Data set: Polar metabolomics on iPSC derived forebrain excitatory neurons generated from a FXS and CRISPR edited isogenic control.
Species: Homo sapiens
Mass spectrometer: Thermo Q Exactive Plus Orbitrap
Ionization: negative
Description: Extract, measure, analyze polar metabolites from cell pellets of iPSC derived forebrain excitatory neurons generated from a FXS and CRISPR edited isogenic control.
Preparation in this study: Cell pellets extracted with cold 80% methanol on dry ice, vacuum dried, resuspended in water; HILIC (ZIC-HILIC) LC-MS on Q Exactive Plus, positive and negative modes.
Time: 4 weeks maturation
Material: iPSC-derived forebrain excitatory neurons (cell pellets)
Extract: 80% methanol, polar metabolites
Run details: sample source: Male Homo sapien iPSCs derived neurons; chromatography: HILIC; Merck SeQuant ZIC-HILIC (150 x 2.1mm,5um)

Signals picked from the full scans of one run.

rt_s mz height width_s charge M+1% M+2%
196 84.019 1.1e5 7 - - -
196 149.035 1.1e5 174 - - -
196 123.030 1.1e5 10 - - -
196 160.070 1.1e5 9 - - -
196 174.041 6.9e4 7 - - -
196 139.061 6.8e4 13 - - -
196 170.072 6.0e4 6 - - -
196 176.065 5.8e4 13 - - -
196 93.019 5.4e4 6 - - -
196 155.045 5.2e4 6 - - -
196 93.027 5.2e4 7 - - -
196 149.071 5.1e4 6 - - -
196 84.044 5.1e4 10 - - -
196 226.092 4.8e4 4 - - -
196 255.088 4.8e4 7 - - -
196 151.070 4.4e4 6 - - -
196 233.068 4.1e4 4 - - -
196 221.068 4.0e4 7 - - -
196 185.154 3.7e4 12 - - -
196 235.083 3.4e4 4 - - -
198 256.876 7.9e4 12 - - -
198 221.082 3.2e4 4 - - -
199 128.978 9.0e4 13 - - -
199 141.029 8.5e4 13 - - -
199 154.086 6.5e4 30 - - -
199 355.045 5.6e4 17 1 15 -
199 375.031 5.3e4 14 1 17 -
199 84.966 4.8e4 7 - - -
199 298.106 3.2e4 4 - - -
201 72.992 1.2e5 30 - - -
201 128.885 1.1e5 13 - - -
201 128.917 1.1e5 6 - - -
201 185.111 1.0e5 319 - - -
201 72.942 1.0e5 13 - - -
201 254.879 9.4e4 6 - - -
201 158.081 8.1e4 43 - - -
201 214.109 7.2e4 64 - - -
201 94.037 6.2e4 6 - - -
201 296.127 5.6e4 64 - - -
201 245.115 5.4e4 4 - - -
201 84.917 5.0e4 12 - - -
201 323.138 4.4e4 4 - - -
201 266.080 4.1e4 4 - - -
201 194.905 3.9e4 6 - - -
201 231.052 3.7e4 4 - - -
201 250.094 3.7e4 4 - - -
201 228.052 3.6e4 10 - - -
201 134.894 3.4e4 6 - - -
201 309.122 3.2e4 14 - - -
201 247.083 3.2e4 4 - - -
201 236.079 3.1e4 4 - - -
202 117.020 1.5e5 7 - - -
202 70.945 1.0e5 13 - - -
202 197.057 6.5e4 10 - - -
203 111.044 6.0e4 6 - - -
205 122.966 6.6e4 32 - - -
205 220.101 3.7e4 13 - - -
206 117.020 1.9e5 6 - - -
206 106.036 8.5e4 12 - - -
206 82.947 8.4e4 9 - - -
206 195.067 8.1e4 23 - - -
206 126.981 5.5e4 6 - - -
206 167.107 5.2e4 14 - - -
206 192.077 5.0e4 19 - - -
208 152.082 5.1e4 26 - - -
208 176.038 4.8e4 12 - - -
208 95.979 4.0e4 12 - - -
208 236.125 3.9e4 4 - - -
209 99.007 1.4e5 22 - - -
209 186.113 4.4e4 13 - - -
209 94.037 4.4e4 16 - - -
209 239.093 4.1e4 4 - - -
209 80.010 3.9e4 10 - - -
209 140.071 3.8e4 6 - - -
211 106.043 6.9e4 17 - - -
211 166.017 4.9e4 9 - - -
211 127.075 4.3e4 6 - - -
211 248.115 3.4e4 4 - - -
211 254.076 3.2e4 4 - - -
212 112.003 5.3e4 10 - - -
212 180.041 5.1e4 22 - - -
212 136.990 4.1e4 13 - - -
212 268.132 3.1e4 6 - - -
214 71.012 7.6e4 38 - - -
214 211.097 5.9e4 26 - - -
214 103.998 5.3e4 46 - - -
214 168.041 5.2e4 14 - - -
214 192.088 4.2e4 14 - - -
215 117.055 1.2e5 22 - - -
215 220.084 7.3e4 17 - - -
215 100.998 7.2e4 22 - - -
215 93.019 6.2e4 10 - - -
215 111.044 5.7e4 19 - - -
215 174.030 5.4e4 10 - - -
215 112.050 5.4e4 16 - - -
215 192.041 5.1e4 15 - - -
215 129.045 5.1e4 15 - - -
215 173.065 5.1e4 10 - - -
215 175.025 4.9e4 10 - - -
215 119.048 4.8e4 13 - - -
215 163.069 4.8e4 7 - - -
215 107.031 4.6e4 9 - - -
215 178.081 4.5e4 9 - - -
215 145.059 4.4e4 12 - - -
215 147.075 4.4e4 6 - - -
215 103.029 3.8e4 9 - - -
215 283.095 3.5e4 6 - - -
215 224.069 3.5e4 4 - - -
215 217.109 3.5e4 6 - - -
215 270.100 3.3e4 4 - - -
215 268.925 3.2e4 4 - - -
216 117.020 2.2e5 13 - - -
216 176.093 5.9e4 10 - - -
216 83.032 5.3e4 36 - - -
216 76.987 5.1e4 13 - - -
216 93.027 4.4e4 9 - - -
216 171.030 4.4e4 9 - - -
216 201.041 4.2e4 7 - - -
216 182.056 4.1e4 9 - - -
216 174.086 4.1e4 12 - - -
216 99.055 3.3e4 12 - - -
218 155.045 5.2e4 15 - - -
218 113.023 5.1e4 12 - - -
218 168.077 4.4e4 10 - - -
219 107.037 1.8e5 4 - - -
219 178.073 6.2e4 17 - - -
219 178.025 4.9e4 15 - - -
219 124.059 4.2e4 15 - - -
221 126.055 5.4e4 29 - - -
224 137.939 5.8e4 32 - - -
224 139.006 4.0e4 25 - - -
224 119.975 3.7e4 6 - - -
225 273.111 4.3e4 23 - - -
225 271.131 3.5e4 29 - - -
225 228.100 3.1e4 6 - - -
227 117.927 4.2e4 13 - - -
227 794.556 4.0e4 10 - - -
227 166.025 3.5e4 13 - - -
227 220.101 3.9e4 6 - - -
228 252.100 1.3e5 42 - - -
228 220.084 7.6e4 16 - - -
228 139.014 7.4e4 122 - - -
228 227.068 7.4e4 22 - - -
228 201.041 6.2e4 41 - - -
228 208.062 6.2e4 36 - - -
228 174.030 5.8e4 23 - - -
228 242.068 5.0e4 61 - - -
228 233.104 4.7e4 4 - - -
228 123.038 4.6e4 7 - - -
228 181.072 4.2e4 7 - - -
228 211.062 3.8e4 7 - - -
229 93.044 1.6e5 25 - - -
229 150.055 1.2e5 20 - - -
229 122.054 8.6e4 35 - - -
229 141.066 8.4e4 32 - - -
229 131.060 7.3e4 62 - - -
229 96.044 6.8e4 39 - - -
229 121.003 5.8e4 49 - - -
229 176.065 5.0e4 26 - - -
229 178.081 4.1e4 7 - - -
229 148.014 4.0e4 15 - - -
229 197.046 4.0e4 7 - - -
229 156.031 3.8e4 6 - - -
229 163.025 3.6e4 6 - - -
229 240.143 3.3e4 16 - - -
231 134.894 6.1e4 26 - - -
231 85.003 4.1e4 6 - - -
231 151.014 3.8e4 23 - - -
232 122.975 2.0e5 152 - - -
232 148.062 1.5e5 83 - - -
232 152.001 1.3e5 35 - - -
232 106.037 7.7e4 9 - - -
232 240.100 7.1e4 45 - - -
234 123.030 9.1e4 15 - - -
234 144.066 5.4e4 32 - - -
234 214.092 5.1e4 33 - - -
235 122.071 1.1e5 44 - - -
235 147.055 1.1e5 17 - - -
235 144.019 1.1e5 87 - - -
235 190.062 8.8e4 51 - - -
235 195.067 8.0e4 88 - - -
235 170.072 7.8e4 19 - - -
235 137.071 7.2e4 122 - - -
235 129.045 7.0e4 16 - - -
235 215.068 6.9e4 67 - - -
235 215.105 6.6e4 44 - - -
235 136.998 6.6e4 51 - - -
235 250.085 6.5e4 12 - - -
235 141.020 6.3e4 19 - - -
235 176.093 6.2e4 58 - - -
235 119.048 5.8e4 9 - - -
235 164.057 5.3e4 16 - - -
235 173.065 5.0e4 13 - - -
235 160.087 4.8e4 29 - - -
235 188.065 4.4e4 19 - - -
235 175.098 4.4e4 13 - - -
235 257.079 4.4e4 88 - - -
235 265.085 4.1e4 26 - - -
235 312.122 3.5e4 4 - - -
236 276.100 4.9e4 74 - - -
